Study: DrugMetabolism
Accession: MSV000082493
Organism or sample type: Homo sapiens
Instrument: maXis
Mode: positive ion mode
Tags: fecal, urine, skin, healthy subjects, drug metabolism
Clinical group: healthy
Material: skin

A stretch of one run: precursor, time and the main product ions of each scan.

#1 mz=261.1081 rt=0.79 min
{"data": [[86.089, 7], [134.036, 12], [134.970, 6], [139.073, 10], [141.959, 7], [180.011, 7], [236.930, 13], [241.964, 8], [242.991, 7], [243.137, 7], [245.106, 9], [252.993, 7], [259.131, 6], [261.107, 100]]}

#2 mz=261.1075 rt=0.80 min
{"data": [[102.968, 7], [115.034, 7], [116.031, 7], [129.109, 10], [149.008, 10], [172.945, 10], [191.013, 7], [197.129, 11], [209.063, 6], [215.019, 6], [217.077, 7], [219.035, 8], [223.053, 7], [261.108, 100]]}

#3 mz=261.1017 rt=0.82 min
{"data": [[86.094, 77], [95.045, 67], [130.998, 80], [166.982, 97], [173.102, 97], [176.989, 70], [190.972, 60], [197.130, 70], [207.134, 100], [216.121, 67], [233.069, 80], [235.099, 63], [236.038, 73], [244.110, 77]]}

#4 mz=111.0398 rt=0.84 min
{"data": [[86.999, 9], [96.005, 8], [97.004, 20], [111.041, 100]]}

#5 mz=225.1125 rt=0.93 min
{"data": [[105.033, 7], [118.933, 6], [120.082, 5], [125.053, 5], [138.992, 6], [150.966, 5], [153.027, 5], [160.028, 17], [161.971, 6], [187.911, 5], [188.123, 6], [214.067, 5], [216.108, 12], [225.111, 100]]}

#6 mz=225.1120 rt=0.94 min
{"data": [[76.073, 7], [123.078, 7], [151.068, 7], [153.087, 6], [160.065, 6], [161.013, 11], [169.000, 6], [170.960, 6], [178.038, 7], [181.948, 8], [182.084, 6], [183.087, 9], [208.096, 7], [225.109, 100]]}

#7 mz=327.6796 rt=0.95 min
{"data": [[86.091, 5], [153.061, 6], [184.071, 6], [187.027, 4], [188.099, 6], [188.126, 5], [196.062, 7], [199.006, 7], [206.135, 6], [225.111, 100], [246.041, 7], [281.930, 6], [288.092, 6], [289.934, 6]]}

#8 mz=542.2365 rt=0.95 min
{"data": [[228.118, 14], [337.104, 100], [337.149, 3], [338.111, 19], [339.113, 4]]}

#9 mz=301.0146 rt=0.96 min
{"data": [[87.039, 6], [149.010, 4], [163.024, 4], [169.073, 4], [185.081, 12], [186.088, 28], [204.032, 7], [221.005, 4], [221.060, 100], [222.062, 31], [223.055, 18], [252.008, 3], [287.039, 4], [301.010, 18]]}

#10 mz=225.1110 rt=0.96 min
{"data": [[76.071, 7], [159.963, 8], [161.968, 8], [163.932, 6], [179.074, 9], [184.947, 9], [184.965, 7], [188.129, 8], [193.003, 7], [201.869, 7], [202.997, 6], [206.132, 6], [210.091, 7], [225.111, 100]]}

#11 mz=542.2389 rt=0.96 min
{"data": [[228.120, 16], [229.122, 4], [295.002, 3], [337.106, 100], [338.107, 20], [339.120, 4]]}

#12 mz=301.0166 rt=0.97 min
{"data": [[105.036, 4], [110.062, 5], [157.079, 9], [185.081, 6], [186.087, 26], [204.034, 10], [214.076, 6], [221.025, 5], [221.059, 100], [222.059, 18], [223.056, 22], [261.062, 3], [273.072, 3]]}

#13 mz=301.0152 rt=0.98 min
{"data": [[157.082, 6], [185.084, 7], [186.087, 18], [187.099, 3], [204.030, 6], [221.060, 100], [222.061, 15], [223.057, 15], [301.015, 15]]}

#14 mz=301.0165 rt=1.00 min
{"data": [[157.083, 21], [157.107, 4], [163.079, 3], [185.086, 11], [186.088, 17], [187.092, 5], [204.031, 5], [221.059, 100], [222.061, 41], [223.056, 31], [236.876, 3], [299.171, 3], [301.014, 26]]}

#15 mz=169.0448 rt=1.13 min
{"data": [[83.056, 9], [84.957, 14], [93.067, 8], [123.111, 11], [137.022, 15], [138.026, 8], [141.051, 14], [146.030, 14], [151.043, 9], [152.952, 9], [153.093, 12], [155.041, 9], [159.042, 8], [169.047, 100]]}

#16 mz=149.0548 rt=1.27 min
{"data": [[84.040, 7], [102.050, 6], [105.031, 10], [149.058, 100]]}

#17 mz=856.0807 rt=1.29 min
{"data": [[221.078, 6], [233.076, 41], [234.079, 11], [235.058, 100], [236.063, 10], [237.063, 10], [473.858, 7], [563.081, 6], [603.386, 7], [622.031, 6], [644.013, 32], [645.020, 15], [655.765, 8], [678.814, 5]]}

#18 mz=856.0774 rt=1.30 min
{"data": [[231.090, 7], [233.077, 73], [235.058, 100], [236.062, 13], [239.077, 4], [437.023, 4], [589.351, 4], [644.015, 57], [645.010, 5], [645.964, 4], [710.948, 4], [723.982, 5], [733.909, 5], [838.238, 4]]}

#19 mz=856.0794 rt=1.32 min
{"data": [[129.045, 6], [139.040, 4], [233.076, 24], [234.083, 12], [235.058, 100], [236.057, 11], [237.062, 4], [398.367, 4], [490.927, 6], [548.806, 4], [644.016, 36], [645.030, 10], [652.418, 5], [707.972, 4]]}

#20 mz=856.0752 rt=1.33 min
{"data": [[183.102, 4], [210.048, 4], [231.061, 5], [233.079, 35], [234.080, 8], [235.058, 100], [236.063, 23], [353.020, 4], [443.933, 4], [482.383, 7], [491.004, 5], [604.558, 5], [644.013, 45], [645.009, 12]]}

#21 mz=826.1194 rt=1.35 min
{"data": [[188.067, 9], [189.067, 3], [205.100, 21], [622.028, 100], [623.035, 15]]}

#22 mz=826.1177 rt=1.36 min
{"data": [[188.069, 12], [205.097, 24], [622.031, 100], [623.036, 19]]}

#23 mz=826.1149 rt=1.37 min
{"data": [[188.068, 18], [205.098, 30], [206.102, 6], [622.027, 100], [623.029, 15]]}

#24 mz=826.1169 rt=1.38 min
{"data": [[188.069, 9], [205.095, 25], [206.099, 3], [622.029, 100], [623.032, 17]]}

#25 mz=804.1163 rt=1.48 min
{"data": [[183.097, 100], [184.103, 20], [233.085, 4], [456.079, 6], [524.823, 5], [576.825, 5], [622.028, 8], [623.123, 5], [644.014, 22], [645.032, 6], [653.035, 7], [690.668, 4], [696.024, 5], [762.884, 5]]}

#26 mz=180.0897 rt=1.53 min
{"data": [[120.051, 4], [138.098, 5], [143.104, 12], [144.058, 6], [159.031, 5], [162.081, 19], [170.061, 12], [171.085, 100], [180.090, 49]]}

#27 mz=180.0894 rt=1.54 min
{"data": [[84.040, 4], [125.089, 6], [135.050, 3], [143.106, 6], [148.993, 3], [153.072, 5], [157.968, 4], [162.080, 8], [169.064, 4], [171.084, 100], [180.089, 60]]}

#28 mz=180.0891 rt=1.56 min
{"data": [[108.968, 4], [125.093, 7], [143.099, 6], [144.055, 9], [145.009, 3], [151.065, 13], [161.058, 5], [162.076, 7], [163.072, 5], [165.040, 4], [171.085, 100], [171.801, 4], [176.964, 3], [180.089, 95]]}

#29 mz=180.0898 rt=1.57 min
{"data": [[108.037, 6], [108.936, 6], [130.999, 7], [135.053, 10], [143.107, 8], [145.067, 7], [146.982, 7], [151.068, 6], [157.970, 7], [158.057, 7], [162.084, 11], [168.089, 7], [171.085, 100], [180.089, 65]]}

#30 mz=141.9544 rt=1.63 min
{"data": [[81.066, 13], [85.063, 25], [88.929, 15], [90.944, 32], [97.099, 25], [107.083, 18], [108.953, 14], [112.951, 20], [115.114, 13], [118.047, 35], [125.094, 100], [127.048, 11], [137.038, 13], [139.054, 12]]}

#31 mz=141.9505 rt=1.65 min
{"data": [[90.943, 32], [97.085, 29], [98.968, 25], [107.079, 94], [109.038, 52], [113.960, 41], [117.028, 25], [118.046, 25], [124.952, 28], [125.095, 100], [125.960, 26], [127.050, 53], [130.052, 26], [141.954, 52]]}

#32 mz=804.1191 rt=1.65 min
{"data": [[182.955, 3], [183.097, 100], [184.105, 14], [202.948, 4], [287.069, 4], [372.998, 4], [500.919, 4], [548.883, 3], [609.802, 3], [622.032, 5], [644.007, 17], [645.029, 5], [655.415, 4], [673.884, 4]]}

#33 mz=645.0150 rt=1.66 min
{"data": [[257.090, 20], [265.862, 23], [337.109, 61], [338.108, 24], [439.924, 23], [441.035, 17], [450.896, 18], [459.893, 23], [518.812, 17], [531.433, 17], [539.391, 17], [558.875, 26], [643.249, 20], [645.013, 100]]}

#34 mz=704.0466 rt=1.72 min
{"data": [[344.006, 7], [366.145, 11], [385.765, 7], [387.000, 7], [396.474, 9], [507.985, 9], [517.152, 7], [544.017, 7], [579.996, 10], [596.858, 11], [622.029, 8], [641.727, 8], [644.011, 100], [645.014, 15]]}

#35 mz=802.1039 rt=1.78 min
{"data": [[181.083, 100], [182.061, 3], [182.086, 11], [183.098, 14], [543.972, 13], [617.330, 3], [644.009, 10], [647.914, 3], [694.948, 4], [695.034, 3]]}

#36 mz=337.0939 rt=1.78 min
{"data": [[96.093, 8], [181.082, 100], [183.101, 9], [198.046, 8], [208.983, 6], [216.966, 8], [237.880, 8], [247.056, 9], [258.042, 11], [261.878, 7], [263.083, 6], [278.992, 8], [292.941, 9], [308.906, 8]]}

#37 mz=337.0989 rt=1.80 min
{"data": [[115.038, 7], [125.022, 6], [126.056, 7], [178.052, 6], [181.082, 100], [182.077, 7], [182.095, 5], [261.071, 12], [265.898, 7], [277.011, 5], [283.008, 5], [320.087, 5], [321.057, 6], [335.176, 7]]}

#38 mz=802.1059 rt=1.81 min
{"data": [[181.083, 100], [182.082, 9], [183.098, 27], [209.075, 6], [426.275, 4], [507.316, 5], [589.862, 4], [622.798, 4], [634.059, 4], [644.007, 14], [644.998, 5], [667.086, 5], [673.094, 4], [726.904, 4]]}

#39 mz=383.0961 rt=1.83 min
{"data": [[99.076, 7], [120.074, 5], [121.097, 5], [164.924, 5], [181.086, 5], [221.041, 8], [222.041, 7], [223.096, 6], [225.114, 22], [246.987, 5], [289.096, 6], [317.022, 5], [350.934, 6], [383.099, 100]]}

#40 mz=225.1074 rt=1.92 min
{"data": [[95.080, 6], [99.041, 5], [107.079, 6], [138.086, 8], [141.957, 6], [165.053, 5], [166.957, 5], [192.060, 7], [200.983, 5], [203.026, 7], [207.141, 5], [221.057, 5], [223.103, 11], [225.110, 100]]}

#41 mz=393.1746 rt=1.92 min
{"data": [[149.017, 6], [185.048, 7], [214.999, 6], [233.078, 20], [269.087, 6], [313.029, 6], [313.969, 6], [318.003, 6], [333.658, 8], [333.943, 11], [347.194, 6], [348.128, 7], [360.008, 5], [393.174, 100]]}

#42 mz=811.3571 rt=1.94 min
{"data": [[195.061, 7], [265.063, 7], [414.149, 8], [422.012, 9], [508.252, 7], [536.263, 7], [541.055, 8], [600.648, 8], [614.203, 6], [652.659, 7], [751.609, 11], [793.353, 7], [796.604, 7], [811.354, 100]]}

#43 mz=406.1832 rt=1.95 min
{"data": [[84.034, 15], [147.076, 17], [183.111, 100], [184.120, 10], [211.110, 16], [235.032, 10], [243.080, 9], [293.124, 8], [301.133, 40], [374.678, 8], [388.175, 35], [388.669, 14], [389.169, 8], [397.184, 14]]}

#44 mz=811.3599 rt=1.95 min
{"data": [[191.038, 4], [396.170, 4], [413.172, 9], [430.099, 4], [446.030, 4], [515.224, 4], [536.238, 9], [602.248, 5], [637.305, 4], [655.434, 5], [665.294, 7], [693.897, 6], [724.450, 5], [811.359, 100]]}

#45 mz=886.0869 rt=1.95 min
{"data": [[215.872, 7], [228.093, 6], [241.011, 5], [261.106, 9], [262.059, 6], [265.069, 100], [265.138, 30], [432.482, 5], [532.557, 5], [573.474, 6], [603.367, 6], [644.017, 30], [645.018, 7], [664.916, 6]]}

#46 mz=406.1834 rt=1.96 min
{"data": [[102.052, 15], [130.043, 12], [143.080, 17], [183.113, 100], [184.116, 11], [187.028, 11], [211.106, 19], [267.114, 9], [292.126, 18], [301.136, 36], [360.050, 9], [379.156, 16], [381.193, 13], [388.168, 14]]}

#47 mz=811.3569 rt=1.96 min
{"data": [[378.136, 7], [413.150, 7], [413.182, 6], [545.588, 6], [665.301, 9], [665.421, 8], [666.313, 12], [670.377, 7], [672.396, 7], [673.988, 6], [771.289, 8], [772.167, 7], [793.332, 7], [811.356, 100]]}

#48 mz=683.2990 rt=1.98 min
{"data": [[194.108, 6], [285.124, 8], [338.117, 6], [366.148, 6], [386.162, 6], [447.147, 7], [477.545, 6], [507.059, 6], [508.251, 12], [512.086, 7], [516.579, 7], [562.932, 7], [666.286, 7], [683.302, 100]]}

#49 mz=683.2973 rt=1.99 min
{"data": [[159.077, 7], [181.081, 5], [285.118, 15], [330.915, 6], [338.127, 7], [365.136, 6], [461.480, 6], [500.926, 6], [506.098, 6], [508.249, 6], [521.979, 7], [536.249, 11], [622.033, 7], [683.296, 100]]}

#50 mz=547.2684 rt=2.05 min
{"data": [[127.034, 6], [225.117, 14], [257.140, 7], [279.090, 6], [284.176, 6], [304.162, 6], [337.105, 100], [372.114, 6], [388.207, 6], [411.086, 6], [538.746, 8], [544.008, 8], [545.176, 7], [547.272, 27]]}

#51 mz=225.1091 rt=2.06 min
{"data": [[105.030, 3], [119.082, 3], [126.046, 3], [136.923, 3], [140.046, 3], [161.975, 3], [173.132, 3], [181.142, 4], [186.973, 3], [198.148, 3], [201.973, 3], [207.099, 3], [209.084, 4], [225.109, 100]]}

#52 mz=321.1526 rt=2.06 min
{"data": [[170.094, 5], [186.993, 5], [188.072, 4], [224.096, 5], [228.973, 14], [240.164, 4], [258.050, 5], [265.074, 5], [275.163, 5], [303.138, 25], [304.155, 7], [305.132, 10], [312.986, 5], [321.153, 100]]}

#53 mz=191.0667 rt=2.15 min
{"data": [[118.087, 5], [119.081, 5], [125.982, 5], [144.042, 6], [144.099, 100], [145.100, 11], [146.107, 6], [149.950, 5], [155.106, 5], [163.976, 6], [171.051, 7], [172.095, 17], [173.021, 6], [191.065, 58]]}

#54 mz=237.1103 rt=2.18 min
{"data": [[105.030, 7], [124.045, 7], [131.001, 13], [147.080, 8], [183.913, 7], [192.031, 8], [195.020, 7], [200.071, 8], [211.073, 9], [211.104, 10], [220.098, 7], [228.067, 10], [229.088, 12], [237.109, 100]]}

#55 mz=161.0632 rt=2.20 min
{"data": [[97.061, 7], [99.021, 7], [126.039, 8], [128.946, 4], [130.024, 6], [131.046, 10], [139.050, 19], [143.070, 13], [145.011, 4], [161.062, 100]]}

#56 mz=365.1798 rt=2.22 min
{"data": [[171.148, 4], [188.118, 5], [243.104, 12], [267.173, 4], [269.887, 5], [275.109, 4], [283.916, 4], [287.112, 5], [307.117, 8], [329.072, 6], [347.128, 5], [347.168, 33], [348.168, 8], [365.179, 100]]}

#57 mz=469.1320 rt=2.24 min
{"data": [[134.056, 4], [185.078, 19], [186.088, 4], [225.091, 6], [255.120, 6], [266.018, 4], [267.127, 6], [295.133, 5], [369.117, 5], [419.439, 5], [447.736, 4], [451.130, 7], [466.201, 5], [469.133, 100]]}

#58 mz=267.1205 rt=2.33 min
{"data": [[83.081, 6], [108.080, 5], [130.062, 6], [183.013, 5], [187.071, 5], [205.050, 5], [216.842, 5], [221.078, 6], [238.025, 5], [239.085, 7], [249.117, 21], [250.107, 11], [251.074, 8], [267.122, 100]]}

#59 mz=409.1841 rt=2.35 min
{"data": [[137.053, 2], [139.039, 2], [155.076, 2], [210.095, 3], [237.095, 2], [239.145, 3], [241.144, 4], [277.103, 3], [313.088, 4], [314.147, 2], [326.118, 2], [391.186, 3], [392.198, 3], [409.185, 100]]}

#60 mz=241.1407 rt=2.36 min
{"data": [[84.040, 8], [117.050, 5], [118.942, 4], [126.054, 17], [132.102, 10], [139.036, 5], [151.074, 6], [161.093, 6], [167.105, 7], [171.125, 5], [197.126, 7], [205.123, 6], [225.123, 5], [241.142, 100]]}

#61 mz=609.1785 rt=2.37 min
{"data": [[205.053, 4], [227.077, 3], [248.118, 3], [289.927, 3], [291.091, 3], [295.103, 4], [337.110, 7], [353.163, 3], [365.095, 4], [365.130, 3], [520.133, 3], [606.226, 12], [607.219, 6], [609.179, 100]]}

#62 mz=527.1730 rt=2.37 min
{"data": [[181.050, 11], [251.125, 34], [252.126, 14], [267.123, 12], [267.159, 11], [281.136, 10], [283.153, 13], [297.123, 9], [300.154, 10], [311.143, 14], [318.125, 9], [449.247, 10], [497.178, 14], [527.176, 100]]}

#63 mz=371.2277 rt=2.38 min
{"data": [[87.038, 8], [89.055, 100], [89.094, 7], [107.062, 11], [133.083, 86], [158.990, 5], [177.112, 49], [178.119, 5], [221.136, 7], [239.148, 6], [327.200, 15], [369.153, 6], [369.215, 8], [371.231, 80]]}

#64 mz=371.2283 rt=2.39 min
{"data": [[89.054, 32], [113.072, 11], [132.108, 11], [133.084, 67], [159.002, 13], [166.100, 13], [177.110, 60], [197.062, 12], [348.005, 15], [352.190, 16], [363.152, 11], [369.163, 17], [369.196, 21], [371.230, 100]]}

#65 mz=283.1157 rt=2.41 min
{"data": [[139.048, 7], [195.032, 3], [195.078, 4], [197.069, 3], [209.118, 4], [235.123, 3], [240.984, 4], [259.026, 10], [265.141, 46], [266.142, 5], [268.078, 6], [271.050, 5], [281.138, 16], [283.115, 100]]}

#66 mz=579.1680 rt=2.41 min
{"data": [[181.053, 11], [283.094, 10], [283.152, 15], [296.118, 7], [300.144, 9], [323.139, 9], [333.100, 7], [337.103, 23], [365.141, 9], [424.934, 7], [439.705, 7], [559.318, 9], [577.188, 17], [579.172, 100]]}

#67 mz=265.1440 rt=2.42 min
{"data": [[86.094, 9], [95.059, 10], [119.084, 9], [134.085, 11], [153.079, 10], [159.057, 9], [162.093, 10], [184.076, 11], [191.109, 11], [203.120, 14], [227.120, 14], [247.140, 9], [249.116, 11], [265.141, 100]]}

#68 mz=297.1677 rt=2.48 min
{"data": [[77.035, 5], [129.969, 5], [163.010, 5], [165.105, 7], [192.108, 5], [193.089, 4], [199.075, 5], [228.085, 5], [233.099, 5], [234.101, 5], [255.068, 6], [279.134, 12], [295.130, 10], [297.166, 100]]}

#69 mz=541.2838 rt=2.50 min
{"data": [[151.035, 41], [169.051, 11], [193.084, 11], [239.099, 9], [281.136, 14], [283.150, 14], [295.113, 13], [313.094, 12], [337.109, 11], [343.099, 11], [497.232, 20], [523.270, 10], [539.193, 38], [541.281, 100]]}

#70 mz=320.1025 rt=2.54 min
{"data": [[86.945, 38], [132.955, 57], [158.995, 51], [167.067, 75], [177.008, 89], [181.047, 77], [181.086, 43], [233.081, 39], [242.094, 45], [247.032, 47], [249.114, 77], [257.729, 41], [299.062, 39], [320.103, 100]]}

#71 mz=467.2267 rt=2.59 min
{"data": [[95.082, 4], [133.047, 5], [153.129, 5], [179.068, 5], [265.142, 7], [267.123, 8], [267.161, 5], [281.144, 5], [292.103, 4], [349.120, 5], [409.231, 6], [411.139, 5], [465.173, 5], [467.231, 100]]}

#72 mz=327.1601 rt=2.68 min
{"data": [[133.062, 35], [137.056, 76], [151.073, 17], [163.074, 100], [181.048, 16], [188.103, 11], [203.067, 11], [203.106, 14], [225.107, 12], [263.108, 13], [291.100, 10], [295.132, 52], [325.193, 51], [327.163, 100]]}

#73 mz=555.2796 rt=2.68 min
{"data": [[81.031, 3], [181.048, 19], [199.060, 3], [211.131, 3], [229.144, 3], [279.119, 3], [293.136, 3], [295.165, 2], [303.126, 2], [309.137, 2], [325.089, 5], [343.100, 4], [553.282, 3], [555.281, 100]]}

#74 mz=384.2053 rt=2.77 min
{"data": [[102.062, 3], [183.062, 4], [223.134, 3], [251.128, 5], [267.118, 5], [267.152, 3], [325.170, 4], [349.126, 4], [349.200, 3], [365.195, 4], [367.169, 3], [381.699, 7], [382.221, 17], [384.206, 100]]}

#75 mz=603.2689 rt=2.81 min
{"data": [[227.058, 5], [245.069, 12], [263.079, 10], [415.164, 100], [416.168, 24], [417.169, 6]]}

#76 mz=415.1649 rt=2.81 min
{"data": [[89.056, 32], [133.084, 60], [144.073, 21], [155.088, 19], [166.087, 36], [177.113, 31], [188.100, 21], [210.115, 29], [227.056, 28], [245.069, 89], [263.077, 100], [281.083, 12], [413.208, 17], [415.167, 66]]}

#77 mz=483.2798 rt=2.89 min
{"data": [[89.056, 100], [133.084, 49], [134.088, 15], [144.075, 80], [166.087, 84], [177.111, 33], [188.102, 71], [199.126, 13], [210.113, 38], [221.139, 22], [232.131, 38], [481.245, 35], [481.273, 33], [483.276, 33]]}

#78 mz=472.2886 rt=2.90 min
{"data": [[80.051, 23], [89.054, 100], [102.064, 28], [124.078, 18], [133.084, 87], [155.096, 22], [177.110, 69], [221.138, 33], [233.081, 12], [265.165, 17], [393.300, 12], [469.237, 12], [469.278, 36], [470.159, 21]]}

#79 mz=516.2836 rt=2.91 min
{"data": [[89.055, 4], [133.084, 3], [144.079, 2], [166.089, 2], [191.141, 2], [210.116, 2], [232.132, 2], [505.295, 2], [505.796, 2], [513.274, 4], [513.782, 4], [514.277, 2], [514.317, 2], [516.284, 100]]}

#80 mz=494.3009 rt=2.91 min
{"data": [[89.055, 68], [102.062, 16], [124.078, 18], [133.084, 100], [146.093, 20], [151.036, 50], [155.096, 31], [169.048, 19], [177.110, 70], [190.112, 13], [199.123, 20], [221.134, 28], [243.151, 11], [334.134, 36]]}

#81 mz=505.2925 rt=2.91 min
{"data": [[87.039, 21], [89.055, 100], [124.078, 13], [133.081, 66], [144.075, 66], [155.096, 19], [166.088, 74], [177.110, 75], [178.112, 16], [181.047, 16], [188.104, 72], [210.115, 24], [232.127, 36], [502.271, 19]]}

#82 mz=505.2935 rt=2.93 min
{"data": [[149.059, 12], [197.009, 11], [211.095, 10], [230.070, 10], [233.077, 16], [267.053, 18], [285.066, 28], [295.050, 100], [296.054, 19], [299.055, 13], [313.059, 96], [314.057, 12], [317.069, 16], [459.134, 19]]}

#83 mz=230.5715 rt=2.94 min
{"data": [[105.030, 100], [106.033, 10], [145.016, 8], [149.057, 23], [150.061, 16], [160.988, 17], [163.027, 20], [179.001, 25], [181.037, 9], [197.010, 36], [207.052, 22], [215.022, 29], [216.028, 3], [225.064, 12]]}

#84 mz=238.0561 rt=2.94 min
{"data": [[105.030, 100], [106.032, 12], [128.955, 4], [128.985, 4], [133.099, 5], [149.058, 80], [150.062, 7], [182.975, 13], [183.979, 5], [194.968, 8], [195.979, 4], [200.981, 12], [212.982, 18], [213.988, 5]]}

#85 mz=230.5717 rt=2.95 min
{"data": [[105.029, 100], [106.033, 8], [145.015, 15], [149.058, 23], [150.061, 8], [160.992, 7], [163.028, 8], [179.000, 16], [181.037, 7], [197.010, 28], [207.052, 17], [215.023, 25], [225.064, 15]]}

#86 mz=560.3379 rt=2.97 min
{"data": [[89.055, 46], [124.077, 18], [133.084, 100], [134.088, 11], [155.097, 24], [166.087, 13], [177.112, 74], [199.125, 28], [221.141, 15], [233.076, 21], [243.148, 19], [265.168, 17], [351.181, 14], [557.839, 13]]}

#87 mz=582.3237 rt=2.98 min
{"data": [[89.057, 7], [102.063, 4], [133.082, 20], [166.090, 4], [177.111, 9], [199.125, 6], [221.139, 16], [265.158, 5], [283.026, 3], [571.341, 3], [579.319, 9], [579.825, 6], [580.344, 5], [582.324, 100]]}

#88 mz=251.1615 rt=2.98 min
{"data": [[97.097, 7], [125.090, 8], [131.081, 7], [155.074, 10], [160.045, 9], [161.136, 8], [173.013, 6], [173.089, 8], [179.060, 8], [191.057, 6], [207.138, 9], [223.058, 7], [247.084, 17], [251.160, 100]]}

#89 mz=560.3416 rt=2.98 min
{"data": [[89.054, 33], [133.083, 100], [146.093, 28], [177.111, 32], [221.138, 29], [233.081, 22], [247.057, 24], [337.103, 25], [338.111, 23], [349.163, 35], [351.177, 43], [351.227, 24], [448.128, 22], [557.292, 23]]}

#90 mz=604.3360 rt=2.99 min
{"data": [[89.056, 4], [133.082, 3], [166.088, 4], [177.111, 4], [188.099, 4], [298.164, 3], [309.197, 3], [337.101, 3], [593.851, 6], [601.328, 7], [601.855, 9], [602.320, 4], [602.368, 8], [604.336, 100]]}

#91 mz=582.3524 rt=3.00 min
{"data": [[81.032, 15], [89.055, 37], [124.077, 20], [133.084, 100], [155.098, 18], [177.111, 66], [221.138, 62], [228.093, 16], [243.152, 22], [265.163, 23], [268.085, 23], [337.101, 19], [416.158, 15], [579.349, 14]]}
